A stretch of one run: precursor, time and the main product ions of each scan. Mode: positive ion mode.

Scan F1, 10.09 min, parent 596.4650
# Mass,Height
431.2398,100
494.9810,94
184.1425,65
523.2514,63
223.1035,54
346.0768,54
247.0705,51
418.1696,51
494.2287,51
556.1873,43
569.1928,43
329.1431,42
408.9422,42
538.2740,42
479.3972,38
406.2465,37
539.2346,37
315.2810,35
331.1060,35
391.9759,35
563.8668,35
131.0770,34

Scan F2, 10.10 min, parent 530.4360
# Mass,Height
512.4478,100
366.1453,41
367.1432,20
513.4602,17
513.4438,12
367.1603,11
490.3127,9
224.0903,8
407.1794,8
140.0712,7
229.0732,7
405.1677,7
448.4150,7
513.3859,6
430.1583,6
445.2288,6
107.0886,6
498.2157,6
385.1733,6
411.2495,6
512.3861,6
521.6128,6

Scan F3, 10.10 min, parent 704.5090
# Mass,Height
563.5061,100
564.4981,32
564.5151,31
322.2377,5
436.6854,3
612.2527,3
663.3960,3
630.3002,3
109.1105,3
215.1397,2
595.3514,2
379.2148,2
180.1381,2
313.2834,2
275.1259,2
687.4798,2

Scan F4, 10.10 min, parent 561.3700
# Mass,Height
561.3687,100
233.2315,32
414.2094,22
480.2371,22
382.1331,21
295.2218,20
313.1932,19
521.0208,18
452.7407,16
526.4625,16
418.1713,16
478.1440,16
519.3638,15
421.2471,14
155.0869,14
387.1411,13
485.2368,13
254.0332,13
384.0737,13
283.1090,12
297.1065,12
315.2301,12

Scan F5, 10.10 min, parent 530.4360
# Mass,Height
512.4452,100
530.4437,52
513.4647,41
366.1591,40
365.1511,34
336.3661,32
513.4467,31
109.1025,30
420.0071,30
367.1484,27
226.1005,23
366.1420,23
125.1030,22
363.2291,22
401.1819,22
367.1375,21
87.0481,19
365.1402,16
449.3380,15
244.1442,13
458.3263,13
233.1131,13

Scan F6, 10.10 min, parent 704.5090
# Mass,Height
563.5110,100
564.5115,51
135.1179,5
664.4039,5
239.2382,4
563.4749,3
636.4569,3
357.1677,3
663.3955,3
499.2122,3
479.9996,3
540.6756,3
371.1592,3
491.2672,2
644.2330,2
625.1437,2
641.2868,2
565.4352,2

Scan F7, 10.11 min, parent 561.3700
# Mass,Height
439.8091,100
248.2176,78
253.1317,76
249.1055,68
278.8777,68
521.2814,65
290.2465,62
540.0319,60
219.2116,57
520.2714,57
410.1576,56
487.1566,51
179.0953,49
147.0630,48
187.1468,44
477.2131,44
291.2261,43
338.9632,43
403.1440,43
492.9157,43
274.7035,41
283.1400,41

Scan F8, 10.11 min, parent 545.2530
# Mass,Height
425.3156,100
425.3421,60
426.3295,31
301.1826,23
377.2553,16
526.3801,16
263.1760,15
144.0280,15
99.0992,14
112.1123,14
247.1391,14
380.3892,14
528.3054,14
293.0557,12
331.1942,12
500.1183,12
504.3355,12
510.1934,12
528.4712,12
162.1227,12
358.1889,12
373.1459,12

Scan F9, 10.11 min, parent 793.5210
# Mass,Height
793.5276,100
362.1800,4
713.3467,3
579.3079,3
690.4189,3
445.2135,3
173.0956,2
395.2715,2
180.1074,2
475.2215,2
549.2281,2
774.0314,2
779.6459,2
775.4524,2
263.1537,1
547.4302,1
596.8201,1
758.4299,1
303.0831,1
445.1873,1
544.9375,1
594.2141,1

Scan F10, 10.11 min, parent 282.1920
# Mass,Height
95.0884,100
236.1585,79
264.1719,76
134.0974,72
97.1036,67
224.1401,52
95.0843,51
241.1210,51
185.1202,50
250.1498,47
265.1770,47
253.2070,40
212.1568,38
195.0735,35
226.0887,32
240.1118,30
182.1041,29
236.1317,29
98.1018,28
109.1053,28
252.0790,28
157.0963,27

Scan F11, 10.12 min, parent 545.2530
# Mass,Height
425.3156,100
331.1798,91
291.2545,82
371.1670,79
266.1439,76
144.0751,72
425.3401,68
505.0939,56
339.1508,54
255.1802,49
281.1370,49
474.3715,49
511.9512,49
112.1170,41
336.2889,41
424.1645,41
216.1550,38
95.0872,37
419.1369,37
457.2935,37
138.0938,35
165.1587,35

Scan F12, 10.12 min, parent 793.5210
# Mass,Height
793.5267,100
407.1062,6
713.3168,5
713.3531,4
443.2240,4
597.2731,4
372.1708,3
747.2999,3
676.2004,3
396.1025,2
556.2133,2
587.8884,2
462.2093,2
409.1924,2
535.6602,2
777.3695,2
351.0930,2
195.0681,2
388.1403,2
471.2333,2
502.9234,2
708.1122,2

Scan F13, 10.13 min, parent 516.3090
# Mass,Height
499.3275,100
384.2777,86
302.2130,76
476.2543,74
264.1971,73
133.0896,64
452.3075,62
309.1443,56
458.2938,56
141.0954,54
257.2206,52
381.1310,51
143.0302,46
418.4037,42
498.5688,42
411.3439,41
453.3102,41
315.1833,40
198.1617,39
340.2271,36
331.0793,35
475.1953,35

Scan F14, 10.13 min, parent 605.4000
# Mass,Height
565.2914,100
489.0613,99
292.2408,51
554.7935,51
355.6634,49
208.1405,47
502.2003,39
200.0901,38
396.2139,38
477.3685,38
564.2930,38
395.1607,37
360.2614,36
497.2702,36
590.6667,36
427.2256,33
489.1188,33
206.1206,32
416.2445,32
544.3597,32
125.0940,30
148.0657,30

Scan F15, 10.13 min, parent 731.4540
# Mass,Height
731.4607,100
657.3406,17
590.5329,15
463.1050,11
589.5131,10
399.1985,10
265.1630,9
673.4125,9
207.0587,8
533.2966,8
709.4169,8
362.1782,7
484.2447,7
671.4219,7
602.9851,7
683.3961,6
650.4017,6
665.3530,6
674.3821,6
415.1955,6
503.3117,6
678.3297,6

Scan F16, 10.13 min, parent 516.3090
# Mass,Height
498.4340,100
470.3261,98
372.1731,93
498.3363,67
306.1264,58
498.3127,55
433.7519,54
374.1443,48
363.2705,47
428.3023,46
489.3539,46
500.2904,42
287.1801,41
210.0744,40
303.2167,40
358.1997,40
462.2896,40
485.2687,37
216.9829,36
334.2069,36
87.0494,35
242.1433,35

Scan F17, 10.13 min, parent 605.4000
# Mass,Height
508.4187,100
306.1802,98
566.8471,88
508.1550,74
291.1212,71
421.2341,69
570.2862,64
486.0896,62
588.5012,62
450.2415,60
596.7917,52
395.1718,47
322.1782,45
336.0034,45
443.6677,45
393.0873,43
559.2727,43
444.3818,41
543.3122,41
565.2020,41
379.2792,40
437.0417,40

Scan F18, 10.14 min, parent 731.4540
# Mass,Height
731.4579,100
591.5213,28
627.4615,18
724.6484,16
383.2072,15
649.3502,14
649.3940,11
601.3530,10
581.3400,10
469.1756,10
585.9539,10
265.1160,9
473.1376,9
322.1516,8
655.2341,8
407.1530,8
566.9503,8
282.1157,7
429.0984,7
726.3737,7
330.2012,7
448.2962,7

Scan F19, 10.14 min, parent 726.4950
# Mass,Height
726.4948,100
639.2028,62
599.3625,56
410.1816,50
386.2112,48
371.1594,41
686.4078,40
696.2064,40
146.9998,39
665.3159,38
694.2264,38
426.3135,34
337.2138,33
543.6714,32
474.1781,29
659.2109,29
306.1826,28
643.9987,28
683.4747,27
481.5169,26
494.2766,26
687.0433,26

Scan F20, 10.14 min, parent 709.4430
# Mass,Height
709.4368,100
461.1346,45
398.6557,33
318.1155,21
349.0504,21
440.1336,20
145.0950,20
469.2868,20
455.2475,18
336.1587,18
452.2229,18
647.5027,18
611.5147,17
503.5534,16
634.0806,16
645.4940,16
360.9297,15
371.1523,15
442.1332,15
305.0927,14
608.9777,14
280.1768,14

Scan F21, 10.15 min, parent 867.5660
# Mass,Height
867.5610,100
859.9937,6
368.2204,6
827.1121,6
207.0683,5
655.3644,5
550.2771,5
619.3088,4
633.2646,4
683.7961,4
342.1921,3
602.4052,3
752.0641,3
791.2214,3
670.9127,3
372.1141,3
759.7087,3
147.0660,3
371.1678,3
454.1721,3
625.7860,3
816.4398,3

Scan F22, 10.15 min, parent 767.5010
# Mass,Height
524.4431,100
414.2017,86
236.1339,83
564.3759,79
700.4489,79
749.2385,74
749.7067,74
593.6323,71
715.2284,71
562.9225,69
721.2625,69
315.2275,67
459.1562,67
692.2510,62
188.1024,60
455.1785,60
523.3129,60
726.3582,60
749.3708,60
580.3167,57
722.3439,57
726.0891,57

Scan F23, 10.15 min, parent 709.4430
# Mass,Height
709.4518,100
207.0678,10
109.1084,8
578.2512,8
691.2592,8
681.4266,8
628.0383,8
643.3120,8
582.8663,7
595.0908,6
297.2645,6
247.8066,6
625.9850,6
361.1649,5
89.0679,5
323.2607,5
392.2090,5
641.4157,5
647.3156,5
667.4803,5
129.0853,5
279.1187,5

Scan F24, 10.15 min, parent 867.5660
# Mass,Height
867.5709,100
629.1424,5
821.9021,5
735.2625,5
599.1771,5
353.8792,4
827.3682,4
654.5959,3
466.0013,3
479.2706,3
543.3170,3
336.0804,3
668.7850,3
687.3462,3
787.4978,3
850.6172,3
785.3134,3
629.3737,3
786.3412,3
348.2975,2
407.1678,2
133.0831,2

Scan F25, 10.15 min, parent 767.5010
# Mass,Height
767.4955,100
561.7484,38
474.2466,36
404.9997,32
654.6779,29
511.1082,25
525.8746,25
196.0757,23
631.8166,23
482.2401,21
256.1671,20
592.2247,18
397.1517,18
594.0541,18
596.4791,18
635.1881,18
337.1485,16
507.1522,16
117.0934,15
259.1264,15
486.1212,15
486.1932,15

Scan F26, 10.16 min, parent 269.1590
# Mass,Height
171.0799,100
213.1282,60
118.0856,22
214.0894,21
211.1201,20
69.0743,17
226.1413,13
143.0871,11
185.1262,10
143.0809,9
143.9831,9
147.0491,8
123.0937,8
171.1069,8
227.1443,8
170.1143,7
175.1513,7
155.0936,7
185.1443,7
68.0605,7
229.1527,6
241.1864,6

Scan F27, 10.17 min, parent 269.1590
# Mass,Height
213.1324,100
171.0818,76
213.1225,23
171.0693,22
193.1003,17
212.1177,17
128.0676,12
204.0768,11
158.1984,10
195.1210,10
227.0739,10
119.0888,9
251.1405,9
143.0817,9
159.0817,8
147.0951,7
212.1494,6
171.1125,6
95.0887,6
154.0847,6
213.1634,6
187.1964,6

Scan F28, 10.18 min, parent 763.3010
# Mass,Height
763.3105,100
745.4500,4
367.1332,3
625.2294,3
339.0908,3
201.0943,3
704.4124,3
581.2954,2
668.2655,2
711.6890,2
712.8062,2
653.1254,2
656.7100,2
281.0996,2
343.9345,2
705.3406,2
453.1866,2
454.1761,2
645.3210,2
670.8577,2
643.2742,2
712.4046,2

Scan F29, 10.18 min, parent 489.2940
# Mass,Height
366.1575,100
471.3069,98
366.1394,81
365.1406,77
235.1163,76
367.1399,74
483.6875,74
98.1136,68
408.3455,53
350.1257,51
321.0936,50
204.9892,46
365.1529,45
405.1925,38
278.1354,35
367.1620,34
481.1133,34
231.2159,33
473.2245,31
261.9153,30
328.1609,30
132.0344,28

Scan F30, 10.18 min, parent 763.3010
# Mass,Height
763.3058,100
720.8016,6
250.1917,5
265.1410,4
676.2713,3
579.2061,3
356.2264,3
541.8440,3
731.2935,3
668.7405,2
668.2533,2
654.4115,2
625.7637,2
679.4537,2
449.2999,2
491.0325,2
635.2975,2
650.0536,2
678.8958,2
705.2893,2
741.3362,2
433.1163,2

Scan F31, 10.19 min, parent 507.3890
# Mass,Height
210.1487,100
467.2049,22
128.0691,21
308.2181,12
355.0926,10
182.1546,9
426.1599,8
195.0112,7
407.3187,7
199.1747,6
426.1405,5
401.9984,5
466.2529,5
129.0544,5
298.2755,4
123.0438,4
467.2244,4
163.1609,4
390.3820,4
423.2402,4
313.2593,3
430.3442,3

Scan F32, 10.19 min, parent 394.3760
# Mass,Height
112.1127,100
112.1067,21
353.1995,20
112.1211,18
204.0875,16
256.1936,15
354.1806,13
311.0244,12
201.0987,11
225.1247,11
139.0108,10
224.1360,10
302.1145,9
123.1193,9
147.1189,8
355.2141,8
162.9869,7
308.3383,7
331.0733,7
126.9853,7
181.0986,7
289.1544,7

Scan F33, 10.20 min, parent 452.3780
# Mass,Height
371.1623,100
226.2165,12
112.1127,9
128.0743,8
110.0600,7
370.3312,7
372.1693,7
199.1527,7
243.2050,6
274.0554,6
203.1066,5
365.2355,5
82.0654,5
412.2693,5
279.1042,4
313.0899,4
111.0418,4
252.2114,4
169.0308,4
204.0742,4
350.1723,3
326.9949,3

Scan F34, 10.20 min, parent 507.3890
# Mass,Height
210.1482,100
467.2063,84
385.1170,29
308.2250,23
210.1579,22
280.2151,14
383.1011,12
180.1785,10
198.9688,10
408.3180,10
128.0779,10
426.1415,9
314.1680,8
128.0691,8
298.2765,8
351.0694,8
111.0451,8
377.2299,7
197.0510,7
468.1759,7
485.3156,7
174.0591,6

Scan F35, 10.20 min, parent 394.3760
# Mass,Height
112.1126,100
353.1979,25
112.1241,14
133.1078,12
277.1632,12
353.1795,12
113.1140,10
217.1205,10
121.1097,9
199.1220,8
156.1466,7
214.2557,7
183.0756,7
293.0381,6
354.2297,6
147.0809,6
267.1732,6
123.9889,6
278.2246,6
289.1238,6
317.1494,5
111.1079,5

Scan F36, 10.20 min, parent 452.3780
# Mass,Height
371.1630,100
112.1165,15
371.1848,13
257.2010,11
411.2181,8
278.1334,8
77.0463,7
81.0759,7
435.2943,7
226.2182,6
390.2484,5
413.2681,5
412.2271,5
207.0700,5
224.9367,5
281.0341,5
388.7338,5
193.0866,4
282.1210,4
280.1126,4
280.8934,4
370.1469,4

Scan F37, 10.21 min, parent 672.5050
# Mass,Height
654.5079,100
545.0979,32
404.1216,31
547.3113,25
388.1261,21
347.2032,21
655.4932,20
498.4480,19
654.4727,19
297.1174,18
620.7128,17
615.3024,15
631.4335,15
660.0668,15
655.5169,14
307.0975,14
488.2760,14
508.3941,14
638.3927,14
232.0581,14
390.1702,14
426.0718,14

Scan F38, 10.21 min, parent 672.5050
# Mass,Height
489.2967,100
331.1336,65
626.2744,56
378.1932,49
497.1956,49
499.1701,44
511.8016,44
649.9960,43
277.1387,41
531.2958,41
541.1542,40
444.3489,39
261.0549,37
392.1892,37
540.4973,37
411.2735,35
625.3596,35
567.3361,34
590.9542,34
152.1400,33
441.3380,33
656.4590,33

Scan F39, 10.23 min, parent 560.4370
# Mass,Height
450.9285,100
364.0943,86
142.8633,79
468.2156,76
514.2442,73
213.0078,60
463.2390,60
331.1727,49
475.0559,49
397.1774,46
291.1571,44
295.9332,44
472.9572,44
429.9786,43
446.7990,43
466.7935,43
497.3148,41
181.1361,40
364.0640,40
479.2127,40
542.4850,40
319.2076,38

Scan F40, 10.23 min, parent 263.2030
# Mass,Height
105.0736,100
221.1225,72
207.1251,63
221.1085,61
193.1066,56
178.0806,45
220.1225,42
220.1369,41
181.0488,38
135.0905,36
221.1393,36
140.1501,33
78.9770,29
143.0887,28
222.1231,28
189.0811,26
182.0603,25
248.1492,25
179.0912,24
191.0937,22
207.0963,22
249.1295,22

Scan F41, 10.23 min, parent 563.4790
# Mass,Height
530.3839,100
441.7965,95
135.1148,82
517.3315,81
523.2424,59
140.0739,58
143.1453,55
366.0820,55
281.1143,53
351.0314,51
411.0629,50
266.2343,46
252.2513,45
403.3575,45
155.0674,40
279.9234,40
507.4124,40
59.0539,37
410.0708,36
424.0210,36
375.0305,33
481.1789,33

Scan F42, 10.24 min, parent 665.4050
# Mass,Height
665.4078,100
584.0580,25
429.2487,25
137.1061,22
345.3365,21
505.1935,20
355.2401,20
656.2114,17
295.1738,15
568.2734,15
253.1985,14
247.1381,14
524.4608,14
509.2029,13
621.3979,13
298.1660,13
581.5018,13
124.0758,12
271.0446,12
560.1354,12
623.0375,12
532.2376,11

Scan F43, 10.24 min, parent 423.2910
# Mass,Height
382.2342,100
281.1808,77
263.1816,35
376.3351,35
376.3199,30
383.2636,20
383.1863,20
383.2343,14
171.0049,13
171.0697,8
196.1131,8
321.0498,8
146.0712,8
58.0763,8
234.1905,7
270.1078,7
278.1756,7
380.1496,7
107.0892,7
233.1240,7
262.7622,7
139.0710,7

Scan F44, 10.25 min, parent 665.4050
# Mass,Height
665.3984,100
172.0843,29
641.7535,28
583.8088,24
606.3085,22
619.2800,16
495.8269,15
395.2057,14
499.2857,14
236.2061,13
365.7509,13
329.2544,13
550.3079,13
566.4724,13
147.0833,12
182.1155,12
196.1378,12
311.2657,12
446.2843,12
561.2466,12
149.0223,11
489.1859,11

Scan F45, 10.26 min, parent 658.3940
# Mass,Height
451.2729,100
158.9715,82
379.2753,82
613.4252,75
241.9553,73
611.3558,70
224.1673,61
133.0889,59
579.3349,59
474.2646,55
598.3110,54
207.0673,52
360.1872,48
527.3297,46
572.2436,45
213.0957,43
420.1776,43
455.1154,43
213.0827,41
255.0845,39
519.3692,39
577.2349,39

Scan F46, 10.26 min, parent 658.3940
# Mass,Height
519.6693,100
596.4174,79
414.3074,75
598.3301,68
652.7040,62
574.2026,57
89.0637,53
624.6827,53
540.2879,52
362.7330,41
377.0273,37
99.0393,36
212.1325,35
618.2726,35
251.0898,33
576.9623,33
618.4274,32
635.3402,32
247.0640,31
534.0989,31
161.1337,30
231.1043,30

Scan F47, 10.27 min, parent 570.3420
# Mass,Height
371.1646,100
338.0648,52
401.2444,50
425.1620,40
301.0920,31
537.8766,31
151.0803,29
555.2845,25
178.1652,24
365.2198,24
393.3045,24
288.2665,23
469.2243,23
405.2249,23
507.2887,23
525.2281,23
242.1658,21
293.1909,21
353.1769,20
444.1672,20
444.2518,20
529.3303,20

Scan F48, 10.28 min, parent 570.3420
# Mass,Height
482.7788,100
438.2130,96
421.3184,94
413.2532,88
133.0866,84
177.1078,78
529.2408,78
552.3206,71
197.0596,67
371.0439,65
404.2188,65
367.0971,63
488.1012,63
122.0693,61
234.1897,59
458.3116,59
525.4763,59
387.1238,57
489.2978,57
177.1162,53
345.1722,53
390.1733,51

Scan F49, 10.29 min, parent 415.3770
# Mass,Height
251.2452,100
131.0880,75
333.3374,66
371.2518,65
252.2533,64
274.1392,58
394.2377,58
280.1279,53
375.2368,51
333.3264,49
373.1726,48
293.8253,46
349.1892,46
397.1869,38
211.1135,36
262.2572,36
188.1574,35
299.2556,34
356.2578,34
193.1141,33
213.0986,33
294.1718,31

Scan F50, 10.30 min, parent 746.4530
# Mass,Height
599.3771,100
712.3568,45
331.7384,29
445.3291,27
163.1001,24
573.3565,24
725.8484,23
206.9900,21
573.8370,20
524.2826,18
578.8506,18
642.0013,18
504.2044,17
701.4478,16
728.4398,16
434.9614,15
554.2419,15
610.3432,15
728.4133,15
544.2766,14
550.2867,14
567.8525,14

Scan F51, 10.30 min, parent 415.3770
# Mass,Height
333.3196,100
188.9933,54
374.1634,53
375.1834,44
371.2671,43
334.8526,42
247.2490,38
227.1553,35
323.2814,35
135.0821,31
243.1042,31
325.2954,31
127.1544,29
388.2416,29
186.0983,27
252.1105,27
245.1246,26
152.1086,25
168.1310,24
370.2659,24
376.2398,24
161.1238,22

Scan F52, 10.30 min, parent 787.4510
# Mass,Height
787.4505,100
539.2902,9
700.4258,7
113.1353,6
371.1558,5
714.2676,5
173.1240,5
729.7296,4
382.0283,4
719.3394,3
742.5085,3
611.2321,3
611.2696,3
730.3175,3
610.2623,3
671.4404,3
728.4748,3
644.2430,3
742.4769,3
417.2571,3
748.2107,3
771.4156,3

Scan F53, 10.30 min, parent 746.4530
# Mass,Height
599.3703,100
89.0575,39
429.1230,31
581.8002,29
112.1133,26
432.2090,25
551.3341,25
644.3897,23
702.4144,21
742.6199,21
273.2433,20
619.3724,20
479.2190,20
562.2738,20
665.4219,19
270.1968,18
451.1679,18
573.3344,18
711.1921,18
515.2497,17
657.2510,17
707.8975,17

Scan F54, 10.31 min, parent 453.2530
# Mass,Height
371.1636,100
372.1596,12
166.1617,3
372.1777,3
269.1964,3
336.2538,3
413.1977,3
329.1072,3
380.2255,3
408.2735,2
436.2480,2
285.2502,2
381.2260,2

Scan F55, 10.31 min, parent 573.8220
# Mass,Height
121.1065,100
515.3474,85
408.3840,81
445.1287,77
180.0883,74
267.1792,72
444.9529,72
532.0795,66
380.2548,64
260.0910,62
471.7740,62
505.1213,62
534.2703,62
345.1927,60
533.2900,60
389.2706,57
214.1490,55
271.0806,55
444.2405,55
189.0570,53
364.1403,53
471.3335,53

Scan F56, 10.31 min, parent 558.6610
# Mass,Height
515.3967,100
346.2850,72
253.1523,67
384.7214,63
471.2533,63
263.0304,56
312.0898,54
167.1988,52
369.2484,52
171.1520,48
175.1405,46
218.8942,46
323.1378,46
380.2110,46
439.3833,46
522.5330,46
134.0591,44
229.1928,44
233.2016,44
390.2031,44
412.0716,44
486.3369,44

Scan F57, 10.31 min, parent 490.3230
# Mass,Height
390.2712,100
205.1304,89
453.3296,80
367.1601,74
438.8042,59
250.1483,56
325.1359,47
415.3250,47
372.1662,40
408.2142,39
469.0346,37
323.8508,34
444.0741,34
109.0997,32
272.2898,32
294.3161,32
344.2866,32
131.0703,31
449.2713,31
160.0724,30
368.1510,30
372.2451,30

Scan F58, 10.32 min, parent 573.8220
# Mass,Height
555.0292,100
491.3041,35
515.3092,34
466.2639,29
507.2166,24
163.0806,24
316.3747,23
124.0808,22
265.1175,21
498.2097,21
183.1745,20
391.2220,20
179.1318,19
324.1534,19
319.1633,18
448.8430,18
207.1145,17
421.1425,17
465.4281,17
538.3338,17
87.0499,16
156.1957,16

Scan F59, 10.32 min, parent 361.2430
# Mass,Height
236.0321,100
343.2068,93
317.1990,63
321.2304,63
320.2229,61
221.1320,59
207.1267,51
281.1889,46
293.1062,44
201.1610,40
236.9875,39
212.1163,37
320.1685,37
233.2150,36
243.8954,36
260.2132,36
235.1663,33
68.9966,30
126.0546,30
175.1434,30
315.1100,30
91.0502,29

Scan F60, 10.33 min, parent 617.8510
# Mass,Height
475.2724,100
117.0950,89
571.3399,89
260.9839,80
315.0941,67
519.2095,65
536.3160,65
434.2538,63
294.2761,61
490.1402,61
311.1744,59
515.3085,59
293.0875,56
371.1614,53
96.0769,52
119.0110,52
137.0638,52
283.0786,52
335.2479,52
365.1550,52
372.1582,52
381.2248,52

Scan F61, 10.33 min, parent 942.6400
# Mass,Height
942.6383,100
783.8688,10
655.2349,6
592.3164,6
329.0650,6
636.9448,6
775.1130,5
932.1713,5
880.2819,5
771.8967,5
76.0335,5
219.1363,5
291.2374,5
708.2559,5
820.0990,5
822.2989,5
133.0849,4
572.1498,4
491.2430,4
292.2280,4
699.1965,4
844.3790,4

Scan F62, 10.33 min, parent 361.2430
# Mass,Height
237.1752,100
135.1161,75
320.2080,75
91.0494,59
183.1129,59
211.0685,54
256.1357,53
321.2408,53
321.2266,51
110.9988,38
303.2068,36
282.1375,33
339.7031,33
273.1597,32
219.1379,30
279.9582,30
176.1340,28
246.0961,28
316.0975,28
303.2259,26
320.2519,26
146.9952,25

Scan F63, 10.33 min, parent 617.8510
# Mass,Height
559.2436,100
203.1541,73
422.1470,69
223.1439,66
355.0744,64
460.2699,64
577.3071,61
577.2773,58
292.2449,53
248.2093,52
306.1269,52
225.0948,48
427.7414,47
444.1744,47
508.3287,47
576.9766,47
366.1612,44
219.1572,42
438.2098,42
465.0942,42
343.2321,41
486.2409,39

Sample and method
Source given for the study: cover crops
Preparation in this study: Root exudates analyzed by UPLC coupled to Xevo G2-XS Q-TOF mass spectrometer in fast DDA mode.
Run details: material: root exudate
Data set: CoverCrop RootExudates LCMS/MS DDA
Accession: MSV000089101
